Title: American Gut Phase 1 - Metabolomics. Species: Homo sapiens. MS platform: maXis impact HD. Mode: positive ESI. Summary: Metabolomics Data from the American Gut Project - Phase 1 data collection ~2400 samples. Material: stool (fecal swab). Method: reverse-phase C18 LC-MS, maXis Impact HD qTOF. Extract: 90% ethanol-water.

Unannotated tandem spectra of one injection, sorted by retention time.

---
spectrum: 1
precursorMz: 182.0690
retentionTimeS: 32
mz_array: [91.054, 113.963, 119.048, 122.068, 123.043, 124.046, 136.075, 137.078, 141.957, 147.044, 165.054, 166.054]
intensity_array: [0.039, 0.027, 0.130, 0.035, 0.262, 0.026, 1.000, 0.069, 0.031, 0.137, 0.639, 0.062]

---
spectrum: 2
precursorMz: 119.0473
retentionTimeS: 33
mz_array: [91.056, 92.054, 119.049]
intensity_array: [0.509, 0.236, 1.000]

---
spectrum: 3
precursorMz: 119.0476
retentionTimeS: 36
mz_array: [91.053, 119.048]
intensity_array: [0.119, 1.000]

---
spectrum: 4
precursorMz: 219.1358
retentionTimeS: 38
mz_array: [75.062, 77.003, 86.095, 110.068, 118.082, 128.099, 139.086, 148.971, 150.013, 173.054, 173.126, 175.086, 183.111, 200.029, 201.117, 209.079]
intensity_array: [0.329, 0.355, 0.276, 0.342, 0.882, 0.303, 0.382, 0.395, 0.276, 0.303, 1.000, 0.303, 0.408, 0.276, 0.566, 0.447]

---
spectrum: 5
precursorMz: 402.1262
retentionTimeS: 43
mz_array: [100.948, 122.071, 123.080, 124.088, 133.967, 137.081, 156.059, 167.096, 173.047, 173.066, 177.100, 205.001, 205.107, 229.921, 236.045, 243.089, 251.094, 257.968, 264.091, 315.091, 322.116, 322.165, 328.109, 341.228, 359.160, 365.388, 386.960, 402.126]
intensity_array: [0.067, 0.281, 0.088, 0.049, 0.032, 0.080, 0.042, 0.057, 0.034, 0.034, 0.052, 0.044, 0.029, 0.052, 0.042, 0.071, 0.037, 0.052, 0.049, 0.044, 0.063, 0.032, 0.045, 0.039, 0.032, 0.034, 0.039, 1.000]

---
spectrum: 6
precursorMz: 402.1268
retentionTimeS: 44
mz_array: [81.046, 110.072, 122.072, 123.076, 139.100, 160.097, 173.091, 173.114, 175.105, 186.016, 205.126, 228.135, 231.214, 243.104, 249.140, 263.039, 281.107, 315.090, 317.078, 326.003, 333.961, 335.002, 340.890, 367.992, 378.998, 380.035, 387.010, 402.126]
intensity_array: [0.052, 0.052, 0.630, 0.255, 0.056, 0.059, 0.093, 0.106, 0.063, 0.045, 0.054, 0.081, 0.047, 0.045, 0.061, 0.065, 0.093, 0.135, 0.052, 0.050, 0.072, 0.083, 0.047, 0.070, 0.047, 0.045, 0.050, 1.000]

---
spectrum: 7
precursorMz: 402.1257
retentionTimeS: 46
mz_array: [84.065, 115.016, 122.070, 122.992, 123.076, 124.085, 137.078, 150.065, 152.070, 164.102, 167.093, 184.022, 187.110, 243.093, 262.937, 280.887, 281.073, 281.102, 285.132, 289.111, 295.111, 315.096, 329.978, 359.131, 366.006, 378.004, 397.213, 402.126]
intensity_array: [0.061, 0.037, 0.514, 0.037, 0.076, 0.061, 0.059, 0.032, 0.040, 0.040, 0.074, 0.039, 0.051, 0.061, 0.032, 0.042, 0.037, 0.042, 0.049, 0.037, 0.039, 0.040, 0.034, 0.034, 0.054, 0.035, 0.040, 1.000]

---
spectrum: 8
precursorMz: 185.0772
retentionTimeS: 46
mz_array: [84.958, 95.058, 97.974, 117.980, 118.946, 120.011, 123.941, 127.034, 128.108, 130.082, 132.967, 136.936, 141.962, 142.957, 142.982, 143.959, 145.930, 146.961, 156.997, 159.033, 159.971, 167.041, 168.066, 179.951, 185.077]
intensity_array: [0.078, 0.047, 0.106, 0.142, 0.087, 0.054, 0.045, 0.092, 0.069, 0.085, 0.052, 0.059, 0.076, 0.061, 0.069, 0.121, 0.038, 0.045, 0.059, 0.045, 0.052, 0.038, 0.043, 0.125, 1.000]

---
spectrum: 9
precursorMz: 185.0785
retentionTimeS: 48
mz_array: [114.954, 114.970, 118.965, 120.079, 127.035, 133.945, 143.957, 144.978, 159.969, 160.969, 166.025, 174.983, 180.020, 181.948, 185.078]
intensity_array: [0.060, 0.060, 0.055, 0.052, 0.120, 0.047, 0.058, 0.055, 0.058, 0.107, 0.060, 0.065, 0.052, 0.181, 1.000]

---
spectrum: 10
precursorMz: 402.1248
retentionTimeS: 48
mz_array: [115.017, 122.070, 123.078, 124.086, 144.041, 148.088, 160.086, 167.096, 186.920, 188.151, 198.062, 214.015, 243.093, 249.133, 251.067, 253.110, 258.819, 261.147, 264.110, 269.932, 274.049, 296.963, 340.866, 347.902, 373.960, 380.839, 385.054, 402.126]
intensity_array: [0.038, 0.331, 0.072, 0.065, 0.053, 0.048, 0.050, 0.084, 0.038, 0.050, 0.035, 0.055, 0.095, 0.032, 0.033, 0.090, 0.048, 0.062, 0.037, 0.043, 0.035, 0.032, 0.047, 0.040, 0.043, 0.050, 0.038, 1.000]

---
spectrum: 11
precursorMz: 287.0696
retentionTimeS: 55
mz_array: [101.943, 112.023, 123.115, 127.089, 140.015, 141.018, 152.056, 182.025, 183.023, 183.913, 185.997, 189.119, 200.037, 212.061, 223.949, 243.032, 244.916, 257.036, 264.039, 281.093, 285.273, 287.066]
intensity_array: [0.082, 0.082, 0.074, 0.053, 1.000, 0.082, 0.101, 0.106, 0.053, 0.079, 0.067, 0.053, 0.189, 0.065, 0.062, 0.106, 0.043, 0.058, 0.050, 0.096, 0.070, 0.055]

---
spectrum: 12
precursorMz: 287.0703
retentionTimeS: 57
mz_array: [88.040, 90.066, 90.977, 96.043, 136.058, 139.854, 140.016, 141.018, 151.062, 156.012, 165.026, 170.912, 182.026, 183.038, 188.065, 200.037, 216.071, 265.897, 275.929]
intensity_array: [0.082, 0.085, 0.065, 0.051, 0.068, 0.057, 1.000, 0.074, 0.085, 0.088, 0.062, 0.071, 0.433, 0.139, 0.082, 0.459, 0.091, 0.085, 0.076]

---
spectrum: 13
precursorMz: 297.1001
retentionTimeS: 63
mz_array: [119.049, 120.080, 122.072, 123.078, 130.030, 136.077, 145.072, 146.055, 150.131, 163.154, 166.090, 176.118, 182.028, 182.077, 188.103, 188.956, 216.064, 217.155, 222.048, 237.081, 239.944, 251.104, 262.076, 268.940, 269.099, 270.993, 279.087, 297.100]
intensity_array: [0.049, 0.049, 0.625, 0.119, 0.049, 0.057, 0.064, 0.112, 0.055, 0.083, 0.059, 0.040, 0.051, 0.040, 0.040, 0.057, 0.108, 0.057, 0.055, 0.049, 0.044, 0.053, 0.106, 0.083, 0.047, 0.051, 0.040, 1.000]

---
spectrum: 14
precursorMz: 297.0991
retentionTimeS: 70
mz_array: [88.038, 122.071, 123.077, 136.077, 161.083, 163.096, 165.051, 167.091, 205.142, 221.085, 230.065, 233.139, 234.067, 251.094, 252.105, 259.125, 271.967, 279.082, 297.101]
intensity_array: [0.059, 1.000, 0.067, 0.085, 0.041, 0.062, 0.075, 0.059, 0.062, 0.129, 0.054, 0.052, 0.090, 0.062, 0.067, 0.064, 0.072, 0.062, 0.889]

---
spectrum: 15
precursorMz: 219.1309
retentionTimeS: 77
mz_array: [84.956, 86.096, 116.971, 123.079, 132.101, 140.031, 149.009, 151.128, 152.991, 153.097, 164.101, 173.127, 174.137, 185.014, 191.018, 192.052, 196.952, 219.132]
intensity_array: [0.146, 0.478, 0.061, 0.072, 0.682, 0.080, 0.072, 0.075, 0.061, 0.108, 0.080, 0.204, 0.168, 0.050, 0.061, 0.066, 0.052, 1.000]

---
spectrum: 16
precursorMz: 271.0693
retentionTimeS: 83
mz_array: [96.043, 99.855, 140.015, 141.019, 166.030, 167.033, 182.027, 183.034, 185.873, 187.077, 190.032, 200.995, 208.042, 209.040, 215.074, 225.069, 226.977, 229.060, 254.041]
intensity_array: [0.026, 0.060, 0.898, 0.155, 0.096, 0.043, 1.000, 0.082, 0.043, 0.043, 0.045, 0.034, 0.406, 0.063, 0.025, 0.257, 0.026, 0.029, 0.067]

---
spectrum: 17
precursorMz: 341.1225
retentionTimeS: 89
mz_array: [115.018, 120.076, 122.068, 150.012, 162.940, 166.077, 175.045, 177.027, 184.077, 198.096, 278.100, 301.226, 306.097, 312.032, 313.043, 313.888, 319.928, 324.108, 325.119, 328.986, 331.208, 339.046]
intensity_array: [0.128, 0.099, 0.086, 0.103, 0.091, 0.099, 0.082, 0.095, 0.091, 0.099, 0.119, 0.136, 0.111, 0.107, 0.103, 0.066, 0.107, 1.000, 0.103, 0.169, 0.313, 0.086]

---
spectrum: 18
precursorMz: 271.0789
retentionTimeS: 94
mz_array: [93.067, 112.015, 140.015, 141.015, 142.014, 148.024, 149.008, 163.081, 166.006, 166.031, 167.013, 173.037, 182.026, 182.082, 183.029, 203.260, 206.892, 208.043, 223.150, 224.046, 225.066, 226.070, 240.094, 254.016, 254.047, 255.056, 269.118, 271.076]
intensity_array: [0.066, 0.029, 1.000, 0.148, 0.031, 0.034, 0.109, 0.043, 0.031, 0.287, 0.049, 0.037, 0.920, 0.037, 0.032, 0.046, 0.034, 0.542, 0.049, 0.051, 0.282, 0.046, 0.039, 0.051, 0.184, 0.041, 0.066, 0.488]

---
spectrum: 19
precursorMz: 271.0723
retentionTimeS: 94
mz_array: [84.960, 110.071, 113.141, 118.853, 120.008, 140.016, 141.021, 151.901, 166.033, 181.999, 182.026, 183.003, 183.025, 184.019, 190.034, 192.058, 207.027, 208.040, 209.047, 212.100, 225.067, 227.066, 229.044, 232.963, 240.089, 254.051, 269.163, 271.074]
intensity_array: [0.028, 0.023, 0.032, 0.032, 0.032, 1.000, 0.053, 0.032, 0.216, 0.050, 0.607, 0.028, 0.057, 0.075, 0.027, 0.049, 0.042, 0.396, 0.060, 0.049, 0.053, 0.024, 0.030, 0.028, 0.028, 0.143, 0.030, 0.341]

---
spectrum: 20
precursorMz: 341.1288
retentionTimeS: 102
mz_array: [81.044, 84.045, 110.071, 122.071, 123.079, 132.981, 138.064, 161.130, 162.101, 165.101, 174.992, 175.044, 177.131, 181.105, 190.033, 205.927, 210.037, 219.136, 223.130, 262.931, 278.097, 296.122, 315.873, 316.906, 330.982, 341.128]
intensity_array: [0.088, 0.100, 0.050, 0.125, 0.160, 0.103, 0.075, 0.110, 0.072, 0.078, 0.069, 0.097, 0.060, 0.066, 0.085, 0.056, 0.060, 0.110, 0.091, 0.075, 0.110, 0.176, 0.088, 0.063, 0.072, 1.000]

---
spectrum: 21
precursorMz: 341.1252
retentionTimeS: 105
mz_array: [115.021, 120.082, 122.065, 123.077, 136.079, 159.077, 168.078, 175.042, 195.060, 197.082, 201.041, 202.015, 208.949, 223.070, 245.037, 247.136, 252.940, 260.091, 275.141, 278.104, 283.998, 295.024, 296.113, 297.118, 320.913, 325.109, 335.890, 341.128]
intensity_array: [0.037, 0.042, 0.041, 0.117, 0.056, 0.052, 0.035, 0.049, 0.034, 0.046, 0.061, 0.032, 0.035, 0.032, 0.054, 0.057, 0.037, 0.034, 0.035, 0.079, 0.051, 0.051, 0.039, 0.049, 0.057, 0.037, 0.037, 1.000]

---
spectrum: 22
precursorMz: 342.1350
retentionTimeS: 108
mz_array: [122.070, 123.082, 124.082, 149.019, 175.040, 177.034, 184.961, 192.070, 208.913, 221.130, 224.023, 253.101, 255.944, 281.113, 282.090, 311.117, 315.066, 317.921, 322.984, 323.868, 324.107, 331.208, 340.093]
intensity_array: [1.000, 0.242, 0.421, 0.214, 0.297, 0.207, 0.159, 0.207, 0.138, 0.110, 0.145, 0.145, 0.186, 0.131, 0.221, 0.110, 0.152, 0.138, 0.131, 0.131, 0.193, 0.248, 0.221]

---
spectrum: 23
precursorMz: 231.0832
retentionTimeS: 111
mz_array: [97.969, 132.103, 141.098, 159.010, 168.972, 169.138, 173.083, 187.145, 204.034, 215.165, 221.018, 231.082]
intensity_array: [0.082, 0.145, 0.085, 0.091, 0.117, 0.076, 0.082, 0.060, 0.123, 0.054, 0.063, 1.000]

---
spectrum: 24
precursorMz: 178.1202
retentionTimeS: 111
mz_array: [84.950, 91.052, 106.085, 108.991, 119.049, 135.943, 150.982, 158.963, 161.074, 178.124]
intensity_array: [0.077, 0.055, 0.060, 0.060, 0.365, 0.055, 0.055, 0.049, 0.049, 1.000]

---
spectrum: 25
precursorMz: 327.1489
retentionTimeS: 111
mz_array: [110.063, 110.972, 115.022, 122.072, 123.059, 123.077, 130.098, 137.094, 139.080, 139.096, 156.981, 157.057, 161.062, 174.103, 191.126, 205.121, 205.888, 223.163, 233.028, 251.988, 261.068, 277.874, 280.109, 297.133, 325.105, 325.139, 327.147]
intensity_array: [0.074, 0.078, 0.100, 0.294, 0.078, 0.285, 0.081, 0.094, 0.094, 0.058, 0.055, 0.061, 0.091, 0.078, 0.052, 0.081, 0.078, 0.074, 0.117, 0.074, 0.058, 0.055, 0.065, 0.104, 0.061, 0.159, 1.000]

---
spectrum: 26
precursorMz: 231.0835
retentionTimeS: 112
mz_array: [86.091, 157.018, 165.056, 173.079, 194.984, 231.082]
intensity_array: [0.035, 0.038, 0.045, 0.138, 0.038, 1.000]

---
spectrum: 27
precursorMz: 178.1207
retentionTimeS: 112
mz_array: [86.096, 91.054, 119.033, 119.047, 120.051, 121.069, 130.968, 132.005, 150.015, 165.977, 175.022, 178.122]
intensity_array: [0.043, 0.073, 0.062, 0.146, 0.059, 0.078, 0.092, 0.092, 0.049, 0.081, 0.086, 1.000]

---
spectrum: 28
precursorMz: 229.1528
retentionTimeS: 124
mz_array: [86.095, 115.013, 116.068, 118.082, 118.939, 122.071, 123.078, 124.084, 132.100, 139.102, 140.021, 163.092, 163.937, 170.119, 171.057, 171.083, 177.020, 181.951, 186.976, 195.090, 196.054, 204.967, 206.089, 211.135, 221.132, 223.012, 224.879, 229.153]
intensity_array: [0.270, 0.033, 0.057, 0.033, 0.055, 0.044, 0.121, 0.044, 0.061, 0.086, 0.029, 0.044, 0.055, 0.042, 0.039, 0.057, 0.040, 0.090, 0.040, 0.046, 0.042, 0.138, 0.046, 0.040, 0.057, 0.039, 0.033, 1.000]

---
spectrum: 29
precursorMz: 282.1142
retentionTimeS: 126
mz_array: [110.070, 111.074, 122.069, 123.078, 124.086, 125.089, 137.082, 139.098, 144.048, 145.045, 160.039, 175.094, 183.063, 191.131, 204.115, 218.759, 221.141, 222.139, 223.101, 247.081, 249.136, 253.113, 254.113, 264.103, 282.112]
intensity_array: [0.378, 0.075, 0.023, 1.000, 0.884, 0.044, 0.080, 0.041, 0.049, 0.020, 0.023, 0.020, 0.026, 0.020, 0.042, 0.020, 0.171, 0.020, 0.044, 0.023, 0.044, 0.130, 0.042, 0.037, 0.311]

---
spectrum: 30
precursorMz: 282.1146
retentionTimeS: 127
mz_array: [82.052, 110.071, 111.071, 123.078, 124.086, 125.090, 137.078, 144.046, 200.070, 221.140, 223.101, 249.131, 253.111, 254.119, 282.114]
intensity_array: [0.029, 0.483, 0.028, 1.000, 0.756, 0.049, 0.047, 0.056, 0.025, 0.126, 0.024, 0.025, 0.146, 0.046, 0.205]
